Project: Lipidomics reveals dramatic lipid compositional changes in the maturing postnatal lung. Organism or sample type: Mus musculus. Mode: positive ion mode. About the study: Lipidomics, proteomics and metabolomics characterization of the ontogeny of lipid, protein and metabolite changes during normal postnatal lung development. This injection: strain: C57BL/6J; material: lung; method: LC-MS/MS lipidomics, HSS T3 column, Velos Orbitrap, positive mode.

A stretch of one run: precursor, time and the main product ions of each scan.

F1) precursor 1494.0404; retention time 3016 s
706.4947 <57>
707.6094 <57>
738.4908 <10>
756.6082 <12>
757.6133 <19>
788.6609 <96>
789.6771 <100>
790.6328 <8>
802.6655 <12>
1477.1854 <12>

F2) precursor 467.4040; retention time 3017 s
109.0834 <36>
123.0725 <19>
137.0881 <9>
183.1016 <85>
184.0498 <27>
193.1595 <6>
211.1124 <100>
408.3034 <6>
450.3055 <26>

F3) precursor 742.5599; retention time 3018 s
184.0373 <100>
185.0132 <25>
186.1038 <11>
601.6205 <8>
683.5391 <7>
699.4849 <12>

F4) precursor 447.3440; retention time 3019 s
85.0689 <20>
99.0563 <16>
141.0387 <79>
148.9821 <5>
289.0289 <100>
307.1179 <34>
429.1764 <8>

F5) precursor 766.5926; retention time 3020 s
184.0315 <38>
185.0404 <7>
597.5272 <100>
623.5686 <5>
624.7910 <12>
625.5977 <83>
707.5634 <7>
708.6116 <26>
748.5513 <11>

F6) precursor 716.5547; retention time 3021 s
183.9982 <100>
185.0562 <6>
450.2604 <10>
575.7277 <8>

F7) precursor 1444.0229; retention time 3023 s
706.5693 <57>
738.7091 <100>
739.7297 <16>
752.6259 <22>
962.3016 <19>
1090.6980 <86>
1091.5762 <19>
1370.0017 <16>
1398.0013 <34>
1425.9921 <18>

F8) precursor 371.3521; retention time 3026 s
162.0757 <63>
204.2076 <55>
234.1890 <85>
235.2491 <51>
244.1881 <90>
245.1992 <100>
259.2650 <77>
261.2830 <61>
288.2067 <55>
289.3120 <96>

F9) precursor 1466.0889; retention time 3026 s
706.7940 <40>
708.5935 <73>
756.5964 <42>
757.7051 <60>
758.6077 <22>
759.7350 <61>
760.6917 <100>
851.6539 <37>
942.9108 <41>
1448.1205 <74>

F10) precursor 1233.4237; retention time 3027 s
706.5764 <100>
707.7257 <29>
794.6351 <12>
809.8278 <13>
841.8292 <11>
914.6244 <11>
941.5715 <16>
1197.1331 <23>
1215.0397 <87>
1216.0011 <85>

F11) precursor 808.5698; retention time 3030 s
184.0094 <100>
185.0038 <21>
186.0154 <10>
482.3369 <22>
623.5371 <6>
667.5397 <6>
790.6476 <9>

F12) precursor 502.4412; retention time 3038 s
229.1696 <25>
256.2976 <17>
264.2240 <100>
280.2004 <27>
313.2403 <30>
361.2103 <25>
443.2440 <16>
467.3978 <45>
484.4279 <17>
485.3425 <63>

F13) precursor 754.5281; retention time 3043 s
183.9899 <100>
593.1258 <4>
599.5962 <5>
613.5266 <20>
695.4724 <24>
733.1891 <5>
735.8046 <4>
736.6769 <17>

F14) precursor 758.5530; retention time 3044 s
184.0156 <100>
185.0411 <23>
186.0294 <9>
361.3357 <8>
398.2231 <27>
740.5549 <6>

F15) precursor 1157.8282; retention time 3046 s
452.2792 <75>
466.4077 <7>
635.3482 <4>
706.5466 <100>
707.5742 <7>
720.5654 <16>
1098.7645 <6>

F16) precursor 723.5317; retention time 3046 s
184.0184 <47>
184.9809 <10>
540.4851 <10>
581.7208 <9>
582.5188 <100>
663.4652 <6>
664.5090 <36>
705.5645 <5>

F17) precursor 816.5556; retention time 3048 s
183.9837 <7>
629.6050 <13>
630.6299 <19>
631.5580 <100>
675.5546 <14>

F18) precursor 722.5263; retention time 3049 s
183.9889 <59>
538.4943 <7>
539.4978 <20>
581.5016 <100>
662.4940 <19>
663.4795 <72>

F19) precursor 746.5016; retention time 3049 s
184.0037 <7>
362.1953 <100>
385.2519 <39>
386.2204 <5>
605.4634 <5>
728.5211 <18>

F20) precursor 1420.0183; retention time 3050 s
706.6755 <59>
711.8880 <8>
713.5957 <11>
714.6442 <100>
716.5734 <14>
717.9312 <9>
720.6881 <10>
728.6279 <18>
899.6986 <11>
900.8081 <9>

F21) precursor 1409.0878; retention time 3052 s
703.5681 <61>
706.5195 <76>
720.5912 <9>
889.6268 <100>

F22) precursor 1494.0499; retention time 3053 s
706.5932 <61>
707.5818 <14>
708.6437 <8>
720.6063 <15>
786.5713 <16>
787.6150 <24>
788.5980 <100>
802.6632 <14>
1141.6526 <8>
1420.1476 <11>

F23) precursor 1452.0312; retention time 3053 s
706.6530 <80>
707.6142 <73>
708.5776 <41>
709.7451 <26>
744.6986 <38>
745.6679 <58>
746.6489 <100>
747.6117 <55>
889.6305 <22>
1394.0295 <16>

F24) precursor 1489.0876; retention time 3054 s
706.5520 <78>
707.5639 <61>
720.6713 <12>
721.5453 <10>
782.6010 <95>
783.6839 <100>
796.5802 <12>
797.5936 <17>
966.6365 <6>
1430.1338 <7>

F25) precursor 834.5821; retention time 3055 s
184.0291 <100>
185.0035 <32>
186.0201 <13>
649.5896 <5>

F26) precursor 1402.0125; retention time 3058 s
503.5392 <14>
663.4172 <7>
706.6138 <100>
707.5810 <82>
830.6136 <6>
1050.1484 <4>
1202.5786 <6>
1328.0405 <7>

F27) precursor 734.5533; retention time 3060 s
184.0331 <100>
185.0159 <27>
186.0288 <13>

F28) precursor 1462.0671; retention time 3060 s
706.5709 <83>
707.5573 <86>
720.5509 <14>
721.6992 <12>
756.5850 <100>
757.5955 <99>
770.6862 <14>
771.6266 <16>
940.6877 <7>
1404.0219 <9>

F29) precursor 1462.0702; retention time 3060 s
706.5619 <69>
720.6268 <13>
730.6548 <8>
732.6339 <8>
733.6523 <5>
755.9097 <5>
756.5985 <100>
770.5906 <13>
939.7267 <6>
1403.0642 <5>

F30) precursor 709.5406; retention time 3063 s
184.0721 <100>
185.0757 <37>
186.0763 <30>
187.0800 <4>

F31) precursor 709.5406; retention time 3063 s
184.0204 <100>
184.9952 <48>
185.9763 <40>
186.9366 <7>

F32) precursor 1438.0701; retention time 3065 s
706.5690 <89>
720.5946 <15>
732.6042 <100>
746.6136 <17>
889.7129 <4>
915.6177 <5>
1379.1200 <5>

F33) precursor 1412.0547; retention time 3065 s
706.5574 <100>
707.5541 <96>
720.6161 <14>
721.5719 <14>
889.8746 <4>
890.7335 <7>
1354.0780 <7>

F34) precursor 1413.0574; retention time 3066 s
706.5956 <31>
707.6100 <100>
708.5806 <90>
709.5865 <49>
720.5996 <6>
721.6527 <13>
722.5292 <14>
723.6709 <6>
890.6279 <6>
1356.0885 <9>

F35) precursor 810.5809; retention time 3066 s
184.0720 <100>
185.0755 <24>
186.0762 <15>

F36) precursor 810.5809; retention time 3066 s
184.0248 <100>
184.9930 <29>
186.0197 <16>
792.6600 <5>

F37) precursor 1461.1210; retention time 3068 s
729.6066 <69>
732.5603 <82>
746.6622 <8>
915.6421 <100>

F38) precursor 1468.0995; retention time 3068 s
124.9988 <4>
184.0720 <100>
185.0755 <21>
186.0764 <10>

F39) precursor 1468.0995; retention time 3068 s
732.5975 <21>
733.6057 <75>
734.5764 <100>
735.5876 <79>
736.5730 <27>
747.6379 <9>
748.5837 <15>
749.6578 <13>
917.6750 <6>
1409.1803 <9>

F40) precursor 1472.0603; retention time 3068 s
706.5453 <49>
720.5707 <13>
732.6378 <24>
740.4757 <29>
766.5993 <100>
767.3300 <7>
780.6259 <13>
889.6128 <10>
949.7830 <4>
1413.2692 <9>

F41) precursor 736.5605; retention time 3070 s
184.0719 <100>
185.0755 <45>
186.0761 <47>
187.0798 <12>

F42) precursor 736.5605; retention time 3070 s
183.9936 <100>
185.0011 <43>
185.9760 <44>
187.0124 <12>

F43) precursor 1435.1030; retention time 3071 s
702.9662 <7>
703.6715 <63>
706.5638 <37>
717.5728 <4>
729.5806 <35>
732.5695 <87>
746.6838 <12>
889.6079 <54>
915.6224 <100>

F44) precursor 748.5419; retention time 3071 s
184.0277 <100>
565.5087 <7>
689.5968 <29>
730.5616 <31>

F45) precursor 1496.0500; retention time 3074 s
690.5824 <52>
691.6290 <42>
732.7040 <54>
733.6566 <91>
748.5901 <55>
764.6022 <100>
765.6799 <85>
806.5386 <47>
807.5967 <36>
1438.1776 <68>

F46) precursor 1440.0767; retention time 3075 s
706.5580 <55>
707.5521 <89>
708.5475 <49>
721.6080 <14>
732.5634 <54>
733.5525 <100>
734.5651 <58>
747.5860 <15>
748.5933 <13>
1381.1212 <11>

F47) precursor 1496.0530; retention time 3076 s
690.6088 <19>
732.5175 <63>
746.6686 <17>
748.7635 <8>
763.6364 <11>
764.6257 <100>
778.6282 <12>
806.6562 <18>
947.5709 <9>
1437.0330 <15>

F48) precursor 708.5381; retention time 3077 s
184.0720 <100>
185.0756 <25>
186.0762 <12>

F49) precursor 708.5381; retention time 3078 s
184.0042 <100>
184.9968 <29>
186.0008 <15>

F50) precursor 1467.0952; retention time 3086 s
732.5916 <47>
733.5739 <100>
734.5757 <91>
735.5927 <42>
746.6166 <6>
747.6007 <17>
748.5939 <14>
749.6583 <6>
917.7013 <7>
1408.1096 <8>

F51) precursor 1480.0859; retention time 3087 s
732.5718 <48>
746.6490 <10>
747.6176 <10>
748.6110 <100>
762.6809 <9>
856.5923 <8>
930.6694 <4>
931.6892 <11>
1421.1122 <11>

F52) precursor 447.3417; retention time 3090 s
85.0939 <18>
99.1138 <14>
141.0640 <63>
148.9711 <5>
289.0881 <100>
307.1567 <28>
429.4376 <12>
431.1829 <7>

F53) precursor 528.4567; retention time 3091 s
184.0457 <17>
229.1247 <46>
257.2938 <6>
311.2927 <12>
339.3784 <55>
387.4080 <47>
493.4420 <51>
494.3815 <6>
510.3202 <38>
511.4616 <100>

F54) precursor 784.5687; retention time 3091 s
184.0121 <100>
184.9623 <23>
186.0422 <7>
643.5551 <6>
766.6227 <4>

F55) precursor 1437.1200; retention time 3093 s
705.5031 <69>
732.6392 <100>
733.6159 <14>
746.6161 <5>
915.6045 <74>
916.7719 <8>

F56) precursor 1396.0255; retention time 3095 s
664.5934 <30>
665.6245 <19>
690.4514 <11>
707.7098 <6>
732.5961 <87>
733.5656 <100>
747.0232 <9>
747.6581 <13>
749.9400 <6>
1337.8647 <10>

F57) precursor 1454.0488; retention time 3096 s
706.7077 <25>
707.6010 <29>
722.7480 <16>
733.6155 <43>
734.6041 <17>
748.7314 <100>
749.7448 <56>
762.7299 <22>
763.8066 <18>
1396.2004 <43>

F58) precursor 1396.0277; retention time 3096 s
124.9991 <10>
184.0721 <100>
441.4908 <8>
563.5383 <7>
589.5984 <7>
737.1353 <6>
936.3652 <7>
941.8484 <7>
1152.6000 <6>
1233.4457 <12>

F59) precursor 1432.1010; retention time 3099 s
700.5787 <100>
703.6757 <29>
726.5951 <22>
727.7157 <20>
732.6785 <34>
806.6395 <11>
912.6423 <12>
1010.1259 <17>
1147.8060 <18>
1249.3506 <16>

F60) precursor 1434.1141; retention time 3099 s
702.6089 <57>
705.7142 <56>
728.5854 <23>
729.6699 <100>
888.7836 <44>
912.7201 <48>
915.1564 <13>
915.7756 <20>
1174.4119 <17>
1374.8762 <24>

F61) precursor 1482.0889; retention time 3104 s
732.5411 <42>
733.6439 <41>
734.7267 <23>
748.4423 <70>
749.6624 <100>
750.6420 <69>
763.7341 <10>
932.6921 <4>
1422.5459 <9>
1423.1823 <27>

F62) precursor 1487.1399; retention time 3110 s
705.5695 <53>
754.4919 <5>
755.5312 <8>
782.5684 <100>
796.6465 <9>
965.5980 <91>

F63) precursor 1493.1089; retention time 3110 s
732.5677 <51>
733.5312 <89>
734.5439 <75>
735.5468 <37>
748.6677 <18>
758.5931 <35>
759.5875 <90>
760.5927 <100>
761.5878 <49>
1434.0477 <14>

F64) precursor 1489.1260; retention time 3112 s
705.6088 <12>
706.6694 <68>
707.5931 <51>
782.5669 <72>
783.5785 <100>
784.6284 <34>
797.5948 <11>
965.6718 <20>
966.6274 <39>
967.7001 <30>

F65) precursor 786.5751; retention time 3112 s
124.9994 <4>
184.0722 <100>
185.0757 <38>
186.0764 <42>
187.0799 <8>

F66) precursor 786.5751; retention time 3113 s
183.9652 <100>
184.9694 <52>
185.9832 <47>
187.0514 <11>

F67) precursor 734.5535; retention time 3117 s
184.0251 <100>
185.0063 <30>
186.0085 <14>

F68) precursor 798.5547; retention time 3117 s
184.0911 <100>
478.4117 <11>
496.5152 <6>
613.6956 <5>
615.5807 <5>
739.7708 <18>
780.7035 <86>

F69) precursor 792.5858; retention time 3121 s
184.0294 <100>
605.6711 <6>
607.6480 <11>
623.5717 <49>
651.6263 <21>

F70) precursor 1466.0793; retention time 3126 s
706.4780 <11>
707.5409 <16>
732.5709 <58>
733.6168 <100>
734.5725 <45>
747.5985 <16>
758.6653 <11>
759.5677 <22>
760.6765 <14>
1407.0856 <10>

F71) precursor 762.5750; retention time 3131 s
124.9991 <4>
184.0721 <100>
185.0756 <36>
186.0764 <40>
187.0800 <9>

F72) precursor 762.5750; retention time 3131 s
183.9675 <100>
184.9832 <43>
185.9767 <46>
186.9812 <11>

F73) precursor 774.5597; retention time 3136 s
183.9863 <100>
388.3163 <5>
389.3145 <11>
390.2249 <9>
591.6009 <10>
715.5490 <24>
756.5450 <69>

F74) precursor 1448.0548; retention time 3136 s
666.5668 <15>
690.4524 <100>
704.5845 <13>
758.6627 <83>
759.5736 <11>
772.6002 <17>
782.6584 <25>
1265.1803 <14>
1389.0499 <35>
1430.1243 <22>

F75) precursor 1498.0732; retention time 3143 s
732.6165 <10>
740.5927 <72>
754.6143 <24>
758.6660 <100>
760.5043 <9>
766.6904 <29>
772.7201 <11>
781.3340 <10>
782.7236 <9>
808.5728 <9>

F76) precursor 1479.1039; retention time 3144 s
720.5958 <86>
721.5839 <81>
734.6279 <12>
735.6134 <11>
758.5997 <92>
759.5956 <100>
772.6396 <13>
773.6340 <16>
942.6891 <6>
1420.1844 <9>

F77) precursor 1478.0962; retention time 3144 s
720.5701 <87>
734.6040 <13>
758.5893 <100>
772.6144 <15>
903.6425 <4>
941.7015 <6>
1419.1838 <5>

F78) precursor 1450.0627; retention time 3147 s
690.6619 <34>
691.6421 <37>
692.5553 <99>
718.0063 <22>
758.6957 <100>
759.6652 <39>
760.7691 <62>
773.6016 <34>
1391.0552 <19>
1432.1304 <22>

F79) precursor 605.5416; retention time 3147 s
135.0651 <7>
149.0700 <6>
165.1355 <6>
247.1878 <19>
249.1437 <8>
265.2122 <100>
267.2110 <40>
321.2763 <19>
531.4780 <15>
588.4723 <21>

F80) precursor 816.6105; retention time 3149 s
183.9959 <5>
631.5793 <46>
675.5569 <100>
758.6107 <24>

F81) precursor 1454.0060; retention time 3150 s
720.6351 <49>
721.5980 <100>
722.6166 <43>
732.7697 <34>
733.6818 <90>
734.6346 <54>
735.6260 <23>
758.6450 <56>
764.5983 <22>
1408.0673 <62>

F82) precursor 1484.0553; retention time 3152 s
676.4565 <100>
721.5911 <16>
723.6403 <15>
726.3843 <23>
774.3132 <17>
808.6561 <45>
822.7052 <17>
834.6062 <12>
1450.1007 <24>
1465.9606 <12>

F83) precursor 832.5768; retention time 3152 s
183.9791 <100>
649.5286 <9>
772.5299 <12>
773.5146 <52>
814.5787 <5>

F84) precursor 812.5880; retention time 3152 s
124.9992 <8>
184.0722 <100>
185.0757 <38>
186.0764 <36>
187.0801 <8>
207.9969 <4>

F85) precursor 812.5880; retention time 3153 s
184.0151 <100>
185.0136 <42>
185.9885 <33>
187.0788 <9>
207.9392 <10>
605.5035 <7>
627.5486 <21>
671.5256 <14>
769.4436 <9>
794.5215 <7>

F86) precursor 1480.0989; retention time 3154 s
720.5664 <55>
721.5818 <84>
722.6542 <90>
723.5922 <43>
758.7877 <77>
759.6432 <100>
760.5514 <98>
761.6304 <56>
774.7700 <17>
1422.1829 <28>

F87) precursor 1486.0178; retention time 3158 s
677.6426 <24>
678.6195 <63>
692.6790 <18>
704.6757 <37>
720.6320 <23>
728.6089 <49>
758.6421 <34>
764.6086 <20>
808.7612 <100>
1468.0991 <22>

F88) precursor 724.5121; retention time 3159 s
184.0208 <12>
185.9842 <6>
359.2476 <20>
360.2206 <30>
361.2267 <25>
364.2320 <65>
365.2184 <100>
366.2130 <57>
583.5047 <13>
706.5210 <51>

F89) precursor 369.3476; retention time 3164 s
135.1336 <68>
149.1730 <57>
215.0177 <35>
217.1300 <43>
243.2666 <67>
257.0825 <49>
259.2639 <67>
273.2846 <34>
327.1532 <43>
351.2849 <100>

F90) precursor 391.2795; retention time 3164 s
71.1043 <15>
113.0891 <32>
148.9340 <89>
166.9932 <20>
261.0269 <29>
279.0774 <100>
373.3794 <4>

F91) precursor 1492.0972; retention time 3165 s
732.5704 <54>
733.5625 <100>
734.5376 <70>
747.6487 <13>
758.5798 <70>
759.5450 <98>
760.5687 <61>
773.6166 <13>
774.5903 <12>
1432.9489 <15>

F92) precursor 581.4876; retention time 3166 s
185.1057 <8>
197.0854 <5>
199.1362 <8>
201.1566 <7>
267.1601 <12>
279.2152 <100>
283.1247 <10>
489.4256 <10>
507.5558 <9>
563.5049 <38>

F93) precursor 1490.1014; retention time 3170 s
732.5862 <89>
733.5802 <82>
746.7142 <15>
747.6500 <10>
758.5837 <80>
759.5787 <100>
772.6125 <11>
773.6774 <14>
942.8186 <7>
1432.0125 <12>

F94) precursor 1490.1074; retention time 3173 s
706.6444 <5>
732.5489 <83>
746.7054 <12>
758.5918 <100>
772.6948 <16>
784.6997 <5>
915.6909 <5>
941.7072 <5>
1431.0756 <7>

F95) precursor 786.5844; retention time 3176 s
184.0037 <100>
185.0204 <28>
186.0069 <11>

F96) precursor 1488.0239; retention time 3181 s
705.6212 <34>
706.5551 <95>
707.5245 <74>
720.6080 <24>
758.5984 <39>
759.5659 <34>
782.6912 <100>
783.7324 <91>
784.5914 <25>
797.6227 <30>

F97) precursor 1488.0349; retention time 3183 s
704.6694 <12>
706.5715 <74>
720.6434 <16>
730.4382 <19>
758.6664 <24>
782.5936 <100>
784.7600 <21>
796.6838 <16>
968.6965 <12>
1428.9626 <13>

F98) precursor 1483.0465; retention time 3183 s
600.5830 <76>
721.6649 <64>
723.6490 <70>
741.5815 <82>
742.5819 <100>
760.6550 <92>
761.6545 <95>
792.7161 <90>
793.6339 <99>
1423.9991 <77>

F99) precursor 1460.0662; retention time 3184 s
676.5846 <97>
690.6378 <44>
702.5717 <95>
706.6607 <60>
758.6351 <100>
770.8110 <53>
782.7760 <70>
784.6709 <64>
796.5916 <58>
942.7285 <42>

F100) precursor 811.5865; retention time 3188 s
184.0720 <100>
185.0756 <30>
186.0762 <21>
